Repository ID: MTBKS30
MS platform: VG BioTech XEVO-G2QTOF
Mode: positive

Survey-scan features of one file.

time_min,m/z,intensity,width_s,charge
13.58,172.974,1.9e2,1,-
13.58,263.865,1.6e2,2,-
13.58,153.130,1.2e2,2,-
13.59,159.968,7.5e2,25,-
13.59,142.960,5.3e2,9,-
13.59,184.980,3.0e2,4,-
13.59,96.963,2.2e2,1,-
13.60,139.960,3.5e2,3,-
13.60,107.952,2.8e2,3,-
13.60,145.958,1.4e2,1,-
13.61,97.968,3.8e2,2,-
13.61,182.962,2.2e2,7,-
13.61,164.949,1.7e2,7,-
13.61,149.933,1.4e2,2,-
13.62,184.983,2.5e2,2,1
13.62,154.993,1.5e2,1,-
13.62,276.894,1.5e2,2,-
13.62,156.967,1.2e2,2,-
13.62,241.883,1.3e2,3,-
13.63,139.963,4.1e2,12,-
13.63,258.886,1.7e2,4,-
13.63,169.974,1.6e2,5,-
13.63,246.864,1.2e2,4,-
13.66,143.959,5.0e2,18,-
13.66,161.972,1.8e2,5,-
13.67,184.986,3.0e2,6,-
13.68,142.958,3.8e2,6,-
13.68,145.929,2.4e2,13,-
13.68,114.966,1.5e2,2,-
13.68,146.937,4.0e2,12,-
13.68,100.932,1.7e2,5,-
13.69,145.954,1.9e2,2,-
13.69,172.977,1.7e2,3,-
13.70,136.950,2.5e2,9,-
13.71,154.990,1.5e2,3,-
13.72,163.935,2.3e2,2,-
13.72,96.960,1.5e2,3,-
13.73,117.932,1.8e2,4,-
13.73,140.998,1.2e2,2,-
13.74,161.970,1.7e2,3,-
13.75,146.941,2.4e2,4,-
13.75,100.929,1.3e2,3,-
13.75,96.962,1.3e2,2,-
13.75,161.966,1.6e2,5,-
13.75,136.958,1.5e2,3,-
13.76,117.935,4.1e2,5,-
13.76,187.959,2.4e2,2,1
13.76,182.967,1.4e2,3,-
13.78,182.960,2.2e2,10,-
13.78,116.945,1.3e2,4,-
13.78,107.950,3.6e2,7,-
13.78,241.887,1.6e2,4,-
13.78,172.978,1.6e2,5,-
13.81,136.953,4.4e2,12,-
13.81,184.988,2.1e2,8,-
13.83,143.957,4.0e2,4,-
13.84,143.959,4.2e2,16,-
13.84,154.988,1.3e2,1,-
13.84,142.959,4.3e2,13,-
13.84,164.949,2.3e2,6,-
13.84,156.965,1.5e2,2,-
13.84,263.861,1.5e2,3,-
13.84,154.968,1.3e2,6,-
13.84,169.977,1.3e2,5,-
13.85,145.957,1.2e2,7,-
13.86,116.944,1.3e2,2,-
13.87,145.928,2.4e2,9,-
13.87,154.989,1.5e2,1,-
13.87,154.960,1.4e2,1,-
13.87,140.994,1.3e2,2,-
13.88,161.969,1.6e2,5,-
13.88,96.958,1.4e2,2,-
13.89,164.947,2.9e2,2,-
13.90,140.999,1.2e2,5,-
13.90,186.958,5.1e2,4,-
13.90,139.963,4.3e2,9,-
13.91,142.963,2.5e2,11,-
13.91,186.953,5.2e2,4,-
13.92,164.951,2.4e2,2,-
13.92,142.955,2.4e2,4,-
13.92,187.966,1.4e2,5,-
13.93,143.964,1.8e2,4,-
13.93,146.937,4.1e2,4,1
13.93,187.962,2.1e2,5,-
13.96,136.956,2.6e2,4,-
13.97,164.941,1.3e2,7,-
13.97,154.968,1.4e2,1,-
13.97,154.990,1.2e2,5,-
13.98,100.933,2.1e2,1,-
13.98,143.959,4.3e2,14,-
13.98,116.947,1.7e2,2,-
13.98,131.976,1.2e2,3,-
13.99,184.985,2.3e2,2,-
13.99,136.952,3.7e2,2,-
13.99,153.127,1.2e2,5,-
14.00,163.941,5.6e2,3,-
14.00,97.968,4.0e2,3,-
14.00,145.955,1.7e2,3,-
14.01,200.973,1.3e2,2,-
14.01,258.888,1.3e2,4,-
14.02,145.930,1.9e2,1,-
14.02,161.969,1.7e2,5,-
14.02,128.952,4.1e2,8,-
14.02,154.965,1.3e2,3,-
14.03,139.964,5.1e2,2,-
14.03,193.931,1.4e2,3,-
14.03,128.949,4.6e2,3,-
14.03,136.950,2.9e2,2,-
14.03,117.937,2.2e2,6,-
14.03,187.963,1.5e2,3,-
14.04,145.925,1.8e2,2,-
14.04,235.868,1.6e2,1,-
14.04,161.973,1.6e2,1,-
14.05,171.994,1.6e2,1,-
14.06,186.954,3.9e2,4,-
14.06,145.952,1.2e2,2,-
14.06,241.887,1.2e2,3,-
14.07,154.988,1.5e2,2,-
14.08,136.954,3.2e2,4,-
14.08,187.960,1.8e2,5,-
14.08,140.995,1.7e2,4,-
14.09,97.969,2.9e2,3,-
14.09,182.960,1.4e2,5,-
14.12,145.956,1.3e2,4,-
14.12,145.951,1.9e2,5,1
14.13,182.991,3.7e2,3,-
14.13,159.972,3.2e2,2,-
14.13,145.929,2.6e2,4,-
14.14,156.966,2.4e2,6,-
14.14,241.886,1.3e2,1,-
14.15,159.965,3.8e2,2,-
14.15,164.947,3.0e2,2,-
14.15,154.960,1.4e2,3,-
14.15,161.968,1.3e2,4,-
14.15,146.931,1.7e2,3,-
14.15,145.933,1.6e2,3,-
14.16,100.931,1.9e2,3,-
14.16,143.954,1.8e2,2,-
14.17,182.967,1.4e2,1,-
14.18,158.003,1.4e2,3,-
14.18,159.967,5.7e2,9,-
14.18,142.962,2.7e2,4,-
14.18,184.986,2.5e2,11,-
14.19,143.963,2.2e2,3,-
14.19,146.941,1.7e2,4,-
14.19,171.991,1.3e2,3,-
14.19,183.988,1.2e2,3,-
14.20,139.961,3.5e2,2,-
14.20,117.938,2.7e2,2,-
14.20,136.957,2.2e2,3,-
14.20,149.928,1.4e2,2,-
14.20,145.953,1.4e2,6,-
14.21,107.950,3.0e2,4,-
14.21,136.945,1.3e2,2,-
14.22,161.970,1.3e2,2,-
14.24,187.962,2.3e2,4,-
14.27,97.968,2.2e2,4,-
14.27,169.974,1.7e2,5,-
14.27,113.964,6.0e2,14,-
14.27,140.994,1.3e2,4,-
14.27,172.977,1.2e2,5,-
14.28,142.962,2.2e2,2,-
14.28,182.957,1.6e2,1,-
14.29,145.931,2.9e2,6,-
14.30,146.935,2.8e2,4,-
14.30,182.962,1.5e2,5,-
14.30,143.956,2.4e2,2,-
14.31,145.927,2.9e2,5,-
14.32,164.947,1.7e2,2,-
14.32,171.988,1.3e2,3,-
14.32,241.885,1.2e2,4,-
14.32,143.962,2.9e2,2,-
14.32,117.931,2.3e2,3,-
14.32,89.939,1.4e2,3,-
14.33,169.977,1.6e2,5,-
14.33,136.948,1.6e2,2,-
14.34,142.962,2.9e2,2,-
14.34,183.967,1.2e2,2,-
14.34,107.952,2.5e2,2,-
14.35,156.967,2.1e2,3,-
14.36,159.968,5.0e2,11,-
14.36,182.958,1.4e2,3,-
14.36,164.946,1.4e2,1,-
14.36,145.955,1.7e2,5,-
14.36,140.997,1.3e2,9,-
14.36,158.003,1.2e2,3,-
14.37,258.888,1.3e2,8,-
14.38,143.957,3.1e2,6,-
14.38,97.971,1.7e2,13,-
14.39,118.942,6.7e2,18,-
14.39,187.966,1.5e2,4,-
14.39,169.973,1.4e2,3,-
14.39,164.941,1.2e2,1,-
14.40,117.934,3.5e2,7,-
14.43,171.989,1.3e2,5,-
14.43,156.961,1.6e2,3,-
14.43,187.962,1.4e2,7,-
14.43,107.945,1.3e2,5,-
14.44,136.955,1.3e2,5,-
14.46,145.929,2.9e2,25,-
